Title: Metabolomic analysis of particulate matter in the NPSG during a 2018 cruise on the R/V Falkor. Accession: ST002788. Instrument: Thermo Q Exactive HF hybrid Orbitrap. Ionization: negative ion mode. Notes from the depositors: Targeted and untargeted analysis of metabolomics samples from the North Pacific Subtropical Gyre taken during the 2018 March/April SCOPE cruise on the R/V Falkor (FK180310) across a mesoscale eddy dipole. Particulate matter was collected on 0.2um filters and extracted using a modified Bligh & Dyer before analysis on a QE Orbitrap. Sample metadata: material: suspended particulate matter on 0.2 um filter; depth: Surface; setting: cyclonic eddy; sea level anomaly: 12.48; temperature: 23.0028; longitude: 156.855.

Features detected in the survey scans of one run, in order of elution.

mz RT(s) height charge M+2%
345.156 185 1.3e5 - -
196.910 186 5.4e5 - -
121.051 186 4.7e5 - -
137.035 186 4.6e5 - -
126.904 186 2.7e5 - -
284.268 186 2.6e5 - -
198.923 186 1.5e5 - -
145.983 186 1.4e5 - -
125.899 186 1.3e5 - -
90.009 186 1.2e5 - -
116.927 187 4.3e5 - -
61.009 187 1.7e5 - -
78.918 187 1.4e5 - -
84.008 187 1.4e5 - -
215.129 187 8.2e4 - -
169.069 187 1.6e5 - -
293.125 187 1.2e5 - -
301.130 187 1.1e5 - -
75.993 187 1.0e5 - -
100.039 188 1.5e5 - -
74.024 188 1.5e5 - -
93.045 189 2.5e5 - -
140.977 189 1.3e5 - -
357.192 190 1.0e5 - -
189.113 191 1.4e5 - -
227.092 191 1.4e5 - -
311.169 191 1.2e5 - -
215.165 191 9.2e4 - -
200.173 192 1.4e5 - -
405.213 192 1.2e5 - -
134.071 192 1.1e5 - -
203.056 193 8.8e4 - -
261.097 194 1.7e5 - -
122.024 194 1.4e5 - -
61.036 197 2.4e5 - -
78.918 197 1.6e5 - -
61.010 197 1.2e5 - -
301.129 197 1.1e5 - -
277.166 198 1.4e5 - -
99.019 198 1.2e5 - -
199.097 198 1.1e5 - -
60.870 198 5.1e5 - -
111.044 199 1.3e5 - -
157.015 199 8.8e4 - -
567.667 199 8.4e4 - -
260.122 199 7.5e4 - -
110.035 200 3.1e5 - -
166.050 200 1.1e5 - -
150.921 202 2.0e5 - -
148.923 203 2.1e5 - -
194.075 203 2.1e5 - -
111.019 203 1.8e5 - -
60.979 203 1.5e5 - -
128.034 203 1.3e5 - -
144.056 203 1.1e5 - -
285.134 203 1.0e5 - -
128.941 203 7.4e4 - -
92.024 204 5.3e5 - -
105.045 204 5.2e5 - -
82.040 204 5.2e5 - -
68.013 204 4.9e5 - -
148.051 204 4.6e5 - -
130.040 204 4.3e5 - -
122.035 204 4.2e5 - -
163.062 204 4.0e5 - -
123.055 204 3.8e5 - -
131.035 204 3.1e5 - -
189.077 204 2.9e5 - -
95.024 204 2.8e5 - -
124.051 204 2.4e5 - -
138.066 204 2.2e5 - -
97.040 204 2.0e5 - -
162.066 204 1.8e5 - -
134.071 204 1.5e5 - -
227.333 204 1.3e5 - -
161.045 204 1.1e5 - -
185.118 204 9.7e4 - -
87.044 206 3.3e5 - -
85.998 206 1.1e5 - -
243.087 207 1.4e5 - -
125.060 207 8.0e4 - -
227.329 208 1.9e5 - -
135.970 209 5.1e5 - -
60.957 209 2.8e5 - -
84.008 209 1.4e5 - -
363.166 209 1.3e5 - -
213.073 209 1.0e5 - -
115.039 209 1.9e5 - -
389.182 209 1.7e5 - -
268.925 209 1.1e5 - -
117.091 210 9.6e4 - -
147.067 211 1.8e5 - -
101.023 211 1.6e5 - -
122.035 211 1.4e5 - -
83.049 211 9.5e4 - -
186.006 212 1.4e5 - -
278.133 212 1.4e5 - -
235.082 212 1.4e5 - -
146.035 212 9.5e4 - -
249.098 213 1.6e5 - -
